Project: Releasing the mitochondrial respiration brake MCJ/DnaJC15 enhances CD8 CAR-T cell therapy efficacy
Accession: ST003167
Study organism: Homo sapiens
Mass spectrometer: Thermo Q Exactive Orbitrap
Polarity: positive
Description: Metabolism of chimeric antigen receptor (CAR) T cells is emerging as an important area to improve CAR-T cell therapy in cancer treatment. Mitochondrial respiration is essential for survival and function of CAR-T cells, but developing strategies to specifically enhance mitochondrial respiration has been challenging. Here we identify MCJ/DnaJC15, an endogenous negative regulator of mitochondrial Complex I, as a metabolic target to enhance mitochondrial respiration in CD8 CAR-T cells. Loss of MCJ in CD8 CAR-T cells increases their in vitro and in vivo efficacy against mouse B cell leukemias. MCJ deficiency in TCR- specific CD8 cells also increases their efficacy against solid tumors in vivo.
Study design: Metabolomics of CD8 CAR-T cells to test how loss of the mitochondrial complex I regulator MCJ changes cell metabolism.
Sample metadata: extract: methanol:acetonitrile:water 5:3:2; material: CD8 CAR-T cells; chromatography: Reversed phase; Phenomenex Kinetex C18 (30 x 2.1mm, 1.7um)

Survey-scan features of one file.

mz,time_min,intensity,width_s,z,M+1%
244.998,0.05,1.5e4,5,-,-
140.082,0.05,1.3e4,4,-,-
215.164,0.06,1.4e4,3,-,-
210.097,0.06,1.3e4,3,-,-
191.107,0.07,1.5e4,3,-,-
294.206,0.07,1.7e4,5,-,-
192.102,0.07,1.6e4,4,-,-
166.123,0.08,1.4e4,3,-,-
83.060,0.09,2.1e4,6,-,-
393.286,0.10,1.9e4,4,-,-
181.086,0.10,1.6e4,4,-,-
132.121,0.11,1.6e4,2,-,-
219.048,0.11,1.6e4,3,-,-
265.180,0.11,1.5e4,4,-,-
110.009,0.13,1.9e5,1,-,-
158.081,0.13,1.6e5,1,-,-
165.051,0.13,1.4e5,1,-,-
292.873,0.14,1.6e5,1,-,-
428.775,0.15,2.1e5,1,-,-
260.845,0.15,2.1e5,1,-,-
486.733,0.15,2.1e5,1,-,-
180.074,0.15,1.9e5,1,-,-
350.832,0.15,1.6e5,1,-,-
412.738,0.15,2.2e5,2,-,-
330.065,0.15,2.1e5,2,-,-
306.823,0.15,2.0e5,2,-,-
388.024,0.15,2.0e5,1,-,-
316.987,0.15,2.0e5,1,-,-
214.836,0.15,2.0e5,2,-,-
522.710,0.15,1.9e5,1,-,-
526.704,0.15,1.8e5,1,-,-
358.999,0.15,1.8e5,2,-,-
476.705,0.15,1.7e5,2,-,-
240.860,0.15,1.6e5,1,-,-
306.958,0.16,2.0e5,1,-,-
530.878,0.16,1.9e5,2,-,-
157.134,0.16,1.9e5,3,-,-
166.934,0.16,1.7e5,3,-,-
248.999,0.16,1.4e5,2,-,-
520.895,0.16,2.1e5,2,-,-
663.313,0.16,1.4e5,2,-,-
129.102,0.17,2.2e5,2,-,-
472.694,0.17,2.2e5,2,-,-
634.590,0.17,2.1e5,1,-,-
774.984,0.17,2.0e5,2,-,-
570.640,0.17,2.0e5,1,-,-
318.970,0.17,2.0e5,2,-,-
670.792,0.17,1.8e5,1,-,-
446.670,0.17,1.8e5,1,-,-
538.705,0.17,1.8e5,2,-,-
462.936,0.17,1.4e5,1,-,-
518.720,0.17,1.4e5,1,-,-
366.826,0.17,1.6e5,3,-,-
242.099,0.17,1.5e5,2,-,-
723.064,0.17,1.4e5,2,-,-
112.062,0.17,1.4e5,2,-,-
642.114,0.18,2.1e5,1,-,-
144.102,0.18,2.0e5,2,-,-
322.862,0.18,1.9e5,1,-,-
300.862,0.18,1.3e5,1,-,-
241.031,0.19,1.6e5,2,-,-
620.135,0.19,1.5e5,1,-,-
101.071,0.19,1.1e5,2,-,-
600.801,0.19,1.6e5,1,-,-
385.212,0.19,1.3e5,1,-,-
183.975,0.19,1.3e5,2,-,-
255.100,0.20,2.1e5,2,-,-
532.943,0.20,2.0e5,2,-,-
480.843,0.20,1.7e5,1,-,-
652.902,0.20,1.6e5,1,-,-
152.037,0.20,1.5e5,3,-,-
278.880,0.20,1.4e5,2,-,-
458.861,0.20,1.3e5,2,-,-
158.922,0.20,1.2e5,4,-,-
577.001,0.20,1.2e5,1,-,-
219.111,0.20,1.1e5,2,-,-
85.028,0.20,8.5e4,3,-,-
397.011,0.20,7.9e4,1,-,-
414.803,0.20,7.6e4,2,-,-
261.037,0.20,1.6e5,1,-,-
512.780,0.20,1.5e5,2,-,-
145.049,0.20,1.4e5,2,-,-
298.180,0.20,1.4e5,2,-,-
375.030,0.20,1.2e5,2,-,-
460.837,0.20,7.8e4,4,-,-
330.821,0.20,7.7e4,3,-,-
163.060,0.20,7.2e4,1,-,-
261.185,0.20,6.5e4,4,-,-
97.028,0.20,6.4e4,1,-,-
556.837,0.20,5.5e4,2,-,-
244.129,0.20,5.0e4,1,-,-
192.032,0.21,2.2e5,2,-,-
256.081,0.21,2.0e5,1,-,-
146.118,0.21,1.8e5,2,-,-
347.156,0.21,1.8e5,1,-,-
174.087,0.21,1.8e5,2,-,-
467.808,0.21,1.6e5,3,-,-
354.867,0.21,1.5e5,3,-,-
490.798,0.21,1.4e5,3,-,-
267.127,0.21,1.2e5,2,-,-
